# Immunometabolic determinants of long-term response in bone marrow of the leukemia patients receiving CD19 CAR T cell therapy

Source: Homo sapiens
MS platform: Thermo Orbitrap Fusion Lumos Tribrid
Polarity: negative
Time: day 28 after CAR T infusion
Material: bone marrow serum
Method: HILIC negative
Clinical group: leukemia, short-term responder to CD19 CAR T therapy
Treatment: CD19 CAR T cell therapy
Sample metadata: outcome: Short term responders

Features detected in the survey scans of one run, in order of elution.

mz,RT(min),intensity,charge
101.0608,0.04,4.8e5,-
305.0822,0.04,2.9e5,-
87.0452,0.04,2.5e5,-
213.0558,0.04,2.2e5,-
137.0244,0.04,1.4e5,-
88.0040,0.04,1.2e5,-
227.2018,0.05,1.1e6,1
232.9754,0.05,9.3e5,-
146.9660,0.05,8.5e5,-
290.9688,0.05,3.6e5,-
157.1235,0.05,3.1e5,-
72.9931,0.05,2.9e5,-
341.9661,0.05,2.8e5,-
201.9061,0.05,2.2e5,-
121.0444,0.05,2.1e5,-
161.9137,0.05,2.1e5,-
199.1704,0.05,1.8e5,-
234.9758,0.05,1.6e5,-
213.1860,0.05,1.2e5,-
257.8192,0.05,1.2e5,-
171.1391,0.05,1.1e5,-
115.0764,0.05,1.1e5,-
271.9631,0.05,1.1e5,-
299.9579,0.05,1.0e5,-
208.9210,0.05,9.8e4,-
143.1078,0.05,9.4e4,-
397.1087,0.05,8.2e4,-
432.9539,0.05,8.1e4,-
197.9632,0.05,6.9e4,-
269.2486,0.06,6.9e5,1
365.2674,0.06,6.4e5,1
263.9399,0.06,5.4e5,1
337.2363,0.06,5.4e5,1
379.2522,0.06,3.8e5,1
268.9421,0.06,3.6e5,-
241.2174,0.06,3.3e5,1
351.2208,0.06,2.8e5,1
311.2957,0.06,2.6e5,1
144.0455,0.06,2.3e5,-
119.9469,0.06,2.0e5,-
143.9914,0.06,2.0e5,-
213.8798,0.06,1.1e5,-
178.2970,0.06,9.0e4,-
280.9975,0.06,7.5e4,-
403.2886,0.06,7.1e4,-
76.9700,0.07,1.9e5,-
113.9941,0.07,1.6e5,-
310.9022,0.07,7.1e4,-
183.0119,0.07,7.0e4,-
256.9611,0.07,3.3e5,-
196.9943,0.07,3.1e5,-
292.8915,0.07,1.1e5,-
233.9242,0.07,7.7e4,-
232.9247,0.08,4.3e5,-
221.0307,0.08,1.3e5,-
314.9281,0.08,9.4e4,-
299.0748,0.08,8.3e4,-
215.1288,0.08,7.1e4,-
234.9212,0.08,6.8e4,-
155.0018,0.09,1.1e6,1
113.9942,0.09,1.7e5,-
131.0350,0.09,1.0e5,-
95.0251,0.12,2.0e5,-
177.9031,0.12,1.0e5,-
92.9280,0.18,1.2e5,-
136.9912,0.18,1.2e5,-
329.1526,0.18,1.1e5,-
179.0381,0.19,5.4e5,-
116.0717,0.19,9.1e4,-
217.0030,0.21,6.8e4,-
263.9497,0.22,3.6e5,-
154.9474,0.22,1.6e5,-
328.1685,0.22,7.8e4,-
116.9724,0.23,1.4e5,-
156.9909,0.23,1.1e5,-
254.9611,0.23,1.1e5,-
117.0557,0.23,1.1e5,-
113.9942,0.25,1.6e5,-
156.0013,0.25,7.2e4,-
172.9579,0.26,6.2e5,-
265.9468,0.26,1.4e5,-
161.0455,0.26,1.1e5,-
236.9528,0.26,1.0e5,-
94.9251,0.26,8.2e4,-
173.9575,0.26,7.0e4,-
93.0094,0.28,1.5e5,-
142.0203,0.28,1.4e5,-
154.0986,0.29,1.3e5,-
160.9354,0.31,1.2e5,-
120.0165,0.32,8.9e4,-
182.0320,0.33,9.9e4,-
288.0025,0.37,1.3e5,-
283.0799,0.38,5.5e5,-
113.9889,0.38,2.9e5,-
113.9942,0.38,1.5e5,-
199.1340,0.38,1.2e5,-
194.9058,0.39,4.0e5,-
237.1088,0.39,1.6e5,-
351.1345,0.39,1.1e5,-
383.1432,0.39,7.4e4,-
